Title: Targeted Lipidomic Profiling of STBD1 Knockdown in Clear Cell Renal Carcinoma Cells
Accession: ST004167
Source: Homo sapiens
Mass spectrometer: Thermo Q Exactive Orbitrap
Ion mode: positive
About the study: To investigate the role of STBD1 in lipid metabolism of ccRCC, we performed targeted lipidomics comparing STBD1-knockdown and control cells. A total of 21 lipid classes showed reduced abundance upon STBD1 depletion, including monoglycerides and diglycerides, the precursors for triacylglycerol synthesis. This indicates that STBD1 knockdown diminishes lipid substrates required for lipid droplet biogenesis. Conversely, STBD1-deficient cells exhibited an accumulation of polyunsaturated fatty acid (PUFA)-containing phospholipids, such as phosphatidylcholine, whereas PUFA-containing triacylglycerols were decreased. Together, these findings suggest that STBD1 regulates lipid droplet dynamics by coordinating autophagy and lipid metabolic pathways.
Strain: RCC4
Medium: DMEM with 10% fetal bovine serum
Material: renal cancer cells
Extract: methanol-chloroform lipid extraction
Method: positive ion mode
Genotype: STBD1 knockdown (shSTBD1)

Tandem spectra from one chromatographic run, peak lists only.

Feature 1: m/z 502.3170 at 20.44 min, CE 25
[88.1129,100.0];[101.1114,13.1];[178.9380,14.2];[184.1417,14.9]

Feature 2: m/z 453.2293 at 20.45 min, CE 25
[102.1283,100.0]

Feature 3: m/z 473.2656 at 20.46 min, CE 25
[231.0785,84.2];[244.1789,99.7];[438.6982,100.0]

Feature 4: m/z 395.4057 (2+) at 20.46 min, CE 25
[123.0920,3.5];[337.8493,12.2];[338.3525,3.6];[351.8661,9.5]
[358.3626,3.1];[360.3784,5.8];[386.8922,100.0];[387.3936,26.0]
[395.4056,91.3];[522.5975,2.7];[732.7496,4.9];[733.7404,2.0]

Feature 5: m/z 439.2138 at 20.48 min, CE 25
[88.1128,41.8];[102.1283,100.0]

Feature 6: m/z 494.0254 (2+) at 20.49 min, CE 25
[141.1021,17.6];[184.1447,11.7];[282.3157,100.0];[283.3184,6.6]
[310.3471,7.8];[327.3732,24.0];[331.8496,9.9];[337.8484,5.9]
[353.3712,16.4];[353.8727,5.7];[456.9834,11.2];[472.5045,83.0]
[473.0058,35.1];[485.5121,11.9];[494.0239,14.9];[522.5975,7.7]
[565.6410,19.2];[660.6768,22.9];[662.6939,10.4];[687.7225,5.5]
[705.7354,53.5];[706.7377,11.6]

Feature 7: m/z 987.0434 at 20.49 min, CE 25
[139.0865,5.6];[141.1023,15.2];[155.1185,3.8];[184.1448,9.5]
[282.3172,2.6];[310.3466,6.0];[322.3465,7.4];[327.3734,41.9]
[404.3995,8.2];[422.4106,8.0];[522.5975,8.0];[548.6133,8.6]
[565.6401,34.2];[591.6634,2.8];[660.5620,2.5];[660.6771,78.2]
[662.6935,7.0];[687.7223,6.5];[705.7341,45.0];[912.9594,10.0]
[943.9998,2.6];[987.0431,100.0]

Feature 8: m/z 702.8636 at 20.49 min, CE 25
[89.0604,2.6];[90.9775,8.2];[140.1439,3.1];[158.9643,16.0]
[226.9285,2.5];[226.9516,100.0];[226.9747,2.6];[294.9397,6.2]
[362.9258,16.3];[430.9125,3.4]

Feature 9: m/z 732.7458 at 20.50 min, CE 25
[89.0607,1.7];[111.0696,1.3];[123.0921,6.2];[125.1088,1.4]
[168.1131,18.5];[184.0744,5.0];[211.1559,2.3];[522.5972,10.4]
[548.6248,1.4];[565.6447,4.5];[732.7477,100.0]

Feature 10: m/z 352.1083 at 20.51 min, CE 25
[102.1283,100.0]

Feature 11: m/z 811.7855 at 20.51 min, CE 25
[202.9418,0.5];[811.7859,100.0]

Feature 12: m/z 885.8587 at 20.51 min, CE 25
[97.4802,1.1];[98.4220,1.5];[98.4292,5.7];[221.4697,1.6]
[885.8593,100.0]

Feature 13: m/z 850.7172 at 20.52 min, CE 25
[149.0137,2.7];[178.0526,7.0];[202.0401,11.1];[220.0871,55.2]
[259.0981,100.0];[260.1060,5.5];[273.0770,6.4];[275.0922,9.2]
[314.1023,3.3];[316.0822,2.3];[316.1197,66.7];[597.4285,6.5]
[810.6957,6.3];[850.7065,22.0]

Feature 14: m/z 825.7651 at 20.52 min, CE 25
[84.8810,0.7];[140.1437,1.6];[193.9119,0.7];[206.0721,1.0]
[226.9509,0.9];[234.1037,1.0];[458.4671,0.8];[529.4207,0.8]
[825.7652,100.0]

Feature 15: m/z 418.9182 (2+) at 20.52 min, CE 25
[80.7967,5.5];[81.8005,6.1];[97.4800,9.0];[97.4851,7.0]
[100.0761,20.1];[107.1825,5.4];[140.1433,11.3];[170.1173,6.9]
[310.4114,6.6];[337.8492,27.4];[351.8653,13.3];[360.3785,8.2]
[381.8743,18.3];[400.3791,5.8];[410.4051,40.4];[410.9061,18.5]
[418.9194,100.0];[522.5961,8.4];[569.3557,6.0];[579.1954,12.9]
[579.2706,8.9]

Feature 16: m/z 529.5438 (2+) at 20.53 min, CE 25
[84.1788,8.2];[97.4825,27.5];[106.3236,8.6];[139.7342,8.5]
[172.1441,9.8];[231.5452,10.0];[294.0542,8.4];[312.6698,9.1]
[322.3105,33.5];[365.1153,9.1];[529.5439,100.0];[579.3778,10.5]
[736.7735,11.6];[774.4896,9.1];[820.0581,11.4]

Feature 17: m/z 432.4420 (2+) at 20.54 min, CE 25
[89.0717,5.2];[127.1238,3.0];[141.1027,2.9];[145.1340,3.1]
[158.9644,2.6];[226.9508,2.0];[337.8499,8.8];[360.3802,5.2]
[367.3692,2.6];[395.4015,4.0];[395.8988,2.7];[404.4109,6.4]
[404.9147,3.3];[423.9287,16.7];[424.4308,3.3];[432.4428,100.0]
[705.7303,2.1];[719.7510,4.8];[733.7291,6.0];[748.7906,2.2]
[789.7890,2.8];[807.8049,2.9]

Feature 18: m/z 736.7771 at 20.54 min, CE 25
[75.0924,12.7];[127.1235,4.7];[154.1340,19.7];[155.1178,15.1]
[172.1444,53.3];[197.1764,10.5];[215.1868,18.8];[226.9511,8.8]
[354.8506,4.4];[479.1713,3.9];[522.5963,4.1];[548.6168,19.1]
[565.6398,100.0];[572.0690,4.9];[606.5790,3.8];[662.6833,6.3]
[690.9518,4.2];[718.7679,24.2];[736.7755,95.0]

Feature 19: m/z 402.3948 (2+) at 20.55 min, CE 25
[97.4792,52.6];[97.4860,42.0];[110.8291,18.2];[145.7287,17.8]
[176.3999,16.2];[196.9798,15.7];[198.9685,16.5];[230.3827,20.5]
[267.2689,52.5];[288.0415,16.0];[334.7759,20.4];[386.2730,19.3]
[393.8813,100.0];[415.4635,17.8];[469.9668,16.3];[522.5914,19.5]
[569.2130,17.8];[714.4658,18.0];[783.7214,18.9]

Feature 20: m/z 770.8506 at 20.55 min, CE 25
[90.9772,7.2];[158.9642,13.2];[226.9282,2.3];[226.9516,100.0]
[294.9393,5.8];[362.9264,24.2];[430.9143,11.1]

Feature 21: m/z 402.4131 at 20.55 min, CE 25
[85.0771,18.3];[267.2685,24.8];[311.2061,10.2];[375.7365,8.7]
[376.7606,8.9];[393.8817,33.6];[402.4130,100.0]

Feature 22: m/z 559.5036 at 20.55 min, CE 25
[77.0388,7.8];[78.0646,6.9];[209.1497,6.1];[559.5037,100.0]

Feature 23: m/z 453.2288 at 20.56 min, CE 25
[102.1283,100.0]

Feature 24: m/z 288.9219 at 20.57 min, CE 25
[90.6096,3.3];[90.9773,100.0];[97.4793,3.5];[97.4846,3.4]
[107.6626,3.1];[112.1736,3.1];[125.4395,3.2];[215.6854,2.7]
[220.9351,40.5];[248.6935,3.0]

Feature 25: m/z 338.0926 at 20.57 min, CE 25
[88.1127,100.0];[114.0916,4.8];[142.8660,6.3];[162.0146,4.9]
[188.1385,4.4];[316.1698,5.1];[321.3136,8.8]

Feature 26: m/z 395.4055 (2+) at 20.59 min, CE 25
[97.4829,2.5];[123.0918,3.3];[337.8504,8.9];[358.3633,2.3]
[386.8922,96.4];[387.3940,25.8];[395.4057,100.0];[522.5966,3.9]
[732.7443,5.4]

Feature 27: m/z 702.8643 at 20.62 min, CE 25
[90.9771,8.1];[158.9644,15.3];[226.9516,100.0];[226.9749,3.3]
[294.8792,2.0];[294.9397,5.8];[362.8654,5.1];[362.9268,15.3]
[430.9125,5.2];[672.4275,2.4]

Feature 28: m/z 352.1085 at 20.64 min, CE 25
[102.1283,100.0]

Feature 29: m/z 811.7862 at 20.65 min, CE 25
[96.1354,1.6];[143.0340,1.8];[144.1848,1.6];[211.1927,1.9]
[324.1104,1.9];[401.0931,1.8];[634.4579,2.1];[811.7857,100.0]

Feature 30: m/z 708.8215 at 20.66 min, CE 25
[85.0286,4.7];[230.7956,5.9];[232.9089,27.8];[261.1865,6.4]
[300.8957,100.0];[330.9816,5.5];[368.8826,46.0];[388.7236,6.7]
[436.8105,8.8];[436.8668,34.2];[504.8589,8.0];[550.9254,5.9]
[589.1943,5.6]
